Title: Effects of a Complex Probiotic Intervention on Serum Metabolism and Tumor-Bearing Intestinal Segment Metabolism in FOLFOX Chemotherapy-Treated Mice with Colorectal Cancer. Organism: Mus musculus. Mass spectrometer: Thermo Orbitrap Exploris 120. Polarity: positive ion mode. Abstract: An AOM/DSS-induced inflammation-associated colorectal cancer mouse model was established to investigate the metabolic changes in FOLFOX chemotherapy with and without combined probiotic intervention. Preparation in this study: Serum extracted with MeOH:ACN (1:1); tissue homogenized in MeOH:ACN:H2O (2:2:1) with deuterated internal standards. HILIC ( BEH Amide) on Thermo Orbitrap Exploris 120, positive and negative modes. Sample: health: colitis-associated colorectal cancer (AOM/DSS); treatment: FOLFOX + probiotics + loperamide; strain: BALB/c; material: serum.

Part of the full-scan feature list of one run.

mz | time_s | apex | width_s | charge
88.076 | 12 | 1.2e6 | 6 | -
491.293 | 13 | 5.1e5 | 3 | -
102.128 | 15 | 1.7e6 | 8 | -
337.274 | 15 | 3.3e6 | 3 | -
367.336 | 15 | 2.5e6 | 3 | -
870.754 | 15 | 2.5e6 | 3 | 1
313.274 | 15 | 1.9e6 | 2 | -
618.477 | 15 | 1.6e6 | 3 | -
427.358 | 15 | 1.5e6 | 4 | -
874.784 | 16 | 2.7e6 | 3 | 1
988.774 | 16 | 2.2e6 | 3 | -
383.367 | 16 | 1.7e6 | 3 | -
99.092 | 16 | 5.9e5 | 8 | -
326.254 | 17 | 3.1e6 | 3 | -
744.553 | 19 | 3.2e6 | 2 | 1
824.613 | 19 | 3.1e6 | 3 | 1
744.590 | 19 | 2.9e6 | 3 | 1
758.686 | 19 | 2.6e6 | 3 | -
834.496 | 19 | 2.5e6 | 2 | -
834.517 | 19 | 2.5e6 | 2 | -
796.621 | 19 | 2.5e6 | 2 | 1
810.500 | 19 | 2.4e6 | 2 | -
724.526 | 19 | 2.1e6 | 3 | -
795.611 | 19 | 2.0e6 | 2 | -
860.614 | 19 | 1.9e6 | 2 | -
770.603 | 19 | 1.7e6 | 2 | -
787.699 | 19 | 1.7e6 | 3 | -
84.733 | 19 | 1.6e6 | 3 | -
750.540 | 19 | 1.5e6 | 5 | 1
81.619 | 19 | 1.4e6 | 3 | -
748.580 | 19 | 1.3e6 | 3 | -
828.608 | 19 | 1.3e6 | 3 | -
848.656 | 19 | 1.2e6 | 3 | -
862.629 | 19 | 9.6e5 | 2 | -
90.403 | 19 | 9.3e5 | 3 | -
823.599 | 19 | 8.3e5 | 3 | -
189.644 | 19 | 8.0e5 | 2 | -
196.652 | 19 | 6.5e5 | 3 | -
766.535 | 19 | 6.1e5 | 3 | -
756.596 | 19 | 5.6e5 | 3 | -
856.637 | 19 | 5.2e5 | 3 | -
87.624 | 19 | 2.8e6 | 3 | -
776.559 | 19 | 2.6e6 | 3 | -
748.528 | 19 | 2.4e6 | 3 | 1
778.574 | 19 | 2.2e6 | 3 | 1
787.677 | 19 | 1.6e6 | 3 | -
87.736 | 19 | 1.5e6 | 3 | -
872.556 | 19 | 1.4e6 | 5 | -
824.658 | 19 | 1.3e6 | 3 | 1
768.552 | 19 | 1.1e6 | 3 | 1
849.559 | 19 | 1.1e6 | 5 | 1
794.565 | 19 | 1.0e6 | 3 | -
774.638 | 19 | 1.0e6 | 3 | -
720.589 | 19 | 8.6e5 | 3 | -
822.538 | 19 | 7.9e5 | 5 | -
798.538 | 20 | 2.6e6 | 5 | 1
803.601 | 20 | 2.6e6 | 3 | 1
757.622 | 20 | 2.5e6 | 3 | -
799.670 | 20 | 1.9e6 | 3 | -
251.185 | 20 | 1.9e6 | 5 | -
780.590 | 20 | 1.9e6 | 3 | 1
727.575 | 20 | 1.3e6 | 3 | -
717.591 | 20 | 1.2e6 | 3 | -
783.634 | 20 | 1.2e6 | 3 | -
833.651 | 20 | 1.0e6 | 3 | -
802.669 | 20 | 9.0e5 | 3 | -
90.410 | 20 | 8.4e5 | 3 | -
755.609 | 20 | 7.7e5 | 3 | -
89.738 | 20 | 7.3e5 | 3 | -
608.385 | 20 | 7.0e5 | 3 | -
90.186 | 20 | 6.1e5 | 3 | -
775.567 | 20 | 4.8e5 | 2 | -
273.167 | 20 | 4.0e5 | 3 | -
689.558 | 21 | 2.4e6 | 3 | 1
520.332 | 21 | 2.0e6 | 3 | 1
78.287 | 21 | 1.6e6 | 3 | -
725.559 | 21 | 1.3e6 | 4 | -
741.530 | 21 | 1.1e6 | 3 | -
898.785 | 21 | 5.8e5 | 2 | -
900.800 | 21 | 4.2e5 | 3 | -
77.951 | 21 | 4.2e5 | 3 | -
743.540 | 21 | 3.0e5 | 5 | -
850.251 | 21 | 2.8e5 | 3 | -
435.394 | 21 | 1.1e6 | 3 | -
259.151 | 21 | 7.2e5 | 3 | -
702.213 | 21 | 5.7e5 | 4 | 1
776.232 | 21 | 4.0e5 | 6 | -
155.107 | 21 | 3.5e5 | 3 | -
338.342 | 21 | 3.4e5 | 5 | -
186.149 | 21 | 3.4e5 | 4 | -
421.378 | 21 | 3.2e5 | 3 | -
317.193 | 21 | 3.2e5 | 3 | -
630.192 | 21 | 3.2e5 | 3 | -
300.289 | 21 | 3.1e5 | 3 | -
352.321 | 21 | 2.1e5 | 3 | -
86.096 | 22 | 2.6e6 | 3 | -
295.211 | 22 | 1.6e6 | 5 | 1
446.399 | 22 | 5.4e5 | 7 | -
193.143 | 22 | 4.9e5 | 3 | -
109.101 | 22 | 4.0e5 | 4 | -
